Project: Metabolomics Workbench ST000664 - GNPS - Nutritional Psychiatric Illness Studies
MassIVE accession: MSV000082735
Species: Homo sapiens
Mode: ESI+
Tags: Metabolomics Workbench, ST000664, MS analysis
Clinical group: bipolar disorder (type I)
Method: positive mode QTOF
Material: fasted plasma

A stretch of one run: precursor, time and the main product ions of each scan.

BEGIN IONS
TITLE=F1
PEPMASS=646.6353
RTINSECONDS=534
341.305 2
342.307 6
343.311 9
344.312 8
345.316 3
609.568 15
610.576 6
611.577 100
629.589 2
END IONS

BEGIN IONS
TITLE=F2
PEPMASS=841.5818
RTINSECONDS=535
184.072 1
217.018 61
647.555 100
823.710 3
841.586 71
END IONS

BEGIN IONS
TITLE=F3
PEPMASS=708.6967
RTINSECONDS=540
59.063 19
263.237 1
264.270 2
407.315 2
409.331 13
411.347 7
435.348 7
437.364 2
463.375 1
521.458 1
549.486 1
575.503 7
603.534 7
609.637 1
632.632 6
648.569 1
650.645 2
691.575 1
706.418 1
708.694 100
END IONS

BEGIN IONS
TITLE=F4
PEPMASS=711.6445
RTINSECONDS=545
59.062 100
60.070 3
341.205 3
343.225 6
369.351 7
383.347 3
410.384 4
635.653 6
652.661 4
653.671 16
693.629 3
709.285 3
709.383 5
END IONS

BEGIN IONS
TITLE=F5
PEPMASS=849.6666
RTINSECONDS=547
59.063 33
195.036 22
405.220 7
413.318 9
414.335 8
536.466 8
549.479 10
550.464 8
550.492 20
561.463 10
575.505 9
576.504 12
577.500 7
578.489 20
604.511 7
604.566 16
647.554 7
648.552 13
680.573 12
687.649 12
698.614 8
724.337 8
745.531 100
745.577 17
754.397 9
784.426 7
787.578 13
787.604 9
789.495 14
789.548 24
790.620 16
814.471 8
814.519 13
814.660 12
832.647 7
832.669 16
END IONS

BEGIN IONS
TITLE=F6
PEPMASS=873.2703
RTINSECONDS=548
59.063 7
184.074 9
185.076 1
195.038 4
237.089 1
553.429 1
573.448 1
576.498 1
647.562 1
648.578 1
661.584 1
671.509 1
672.501 1
674.633 1
679.384 1
687.642 1
695.484 1
755.554 1
756.683 1
812.597 1
813.568 2
855.726 2
870.510 1
873.270 100
END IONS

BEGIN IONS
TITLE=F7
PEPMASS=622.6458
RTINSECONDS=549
71.086 1
195.032 1
254.278 1
264.263 1
268.299 17
282.317 5
286.307 3
300.319 1
321.275 1
325.306 1
340.358 2
354.373 6
371.055 3
565.096 1
604.636 32
620.678 1
622.642 100
END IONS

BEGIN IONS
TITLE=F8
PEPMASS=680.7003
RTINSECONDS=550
59.063 7
147.117 1
189.168 1
257.220 1
367.325 2
369.352 24
370.354 3
383.136 1
413.252 1
427.013 4
439.190 3
495.269 26
551.330 23
565.550 2
603.031 2
607.393 35
621.021 2
621.049 1
622.645 2
645.532 1
645.560 8
662.640 3
663.451 100
680.701 64
END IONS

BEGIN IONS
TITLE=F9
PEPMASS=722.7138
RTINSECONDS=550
59.063 11
233.225 1
243.209 1
264.272 1
369.352 17
423.354 1
425.356 1
437.347 1
449.363 2
451.376 2
463.387 1
465.393 1
477.390 1
493.416 1
521.453 5
522.523 2
540.527 1
549.485 1
550.561 1
575.499 2
581.546 1
605.624 1
607.561 2
623.643 3
646.642 3
646.669 1
664.656 1
671.551 1
671.585 1
704.607 1
704.671 1
704.719 1
705.489 2
705.600 1
720.407 2
722.711 100
END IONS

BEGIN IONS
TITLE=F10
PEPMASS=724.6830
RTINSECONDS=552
55.059 1
59.063 4
59.075 1
83.089 1
100.113 14
229.192 1
243.205 1
259.235 1
323.221 5
324.222 2
361.285 1
364.260 1
369.341 1
369.364 1
370.355 1
370.362 1
371.350 1
371.367 1
425.351 1
450.368 1
497.483 1
523.461 3
608.532 1
609.576 2
621.054 1
664.509 1
664.523 1
664.543 2
666.636 1
689.552 1
706.587 1
706.662 1
707.505 2
707.625 1
724.688 100
END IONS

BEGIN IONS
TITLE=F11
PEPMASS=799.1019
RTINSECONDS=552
217.018 64
262.256 1
339.290 1
393.030 2
411.046 100
587.064 7
605.073 37
780.700 1
780.740 2
781.077 1
799.102 21
END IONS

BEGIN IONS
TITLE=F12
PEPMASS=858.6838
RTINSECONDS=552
116.968 6
184.074 100
195.035 98
546.453 7
559.426 5
577.523 11
599.497 7
601.500 6
603.536 6
675.539 5
763.504 24
775.542 12
793.550 20
798.489 5
798.544 6
799.502 5
823.579 7
841.672 12
841.695 5
841.724 6
855.965 13
END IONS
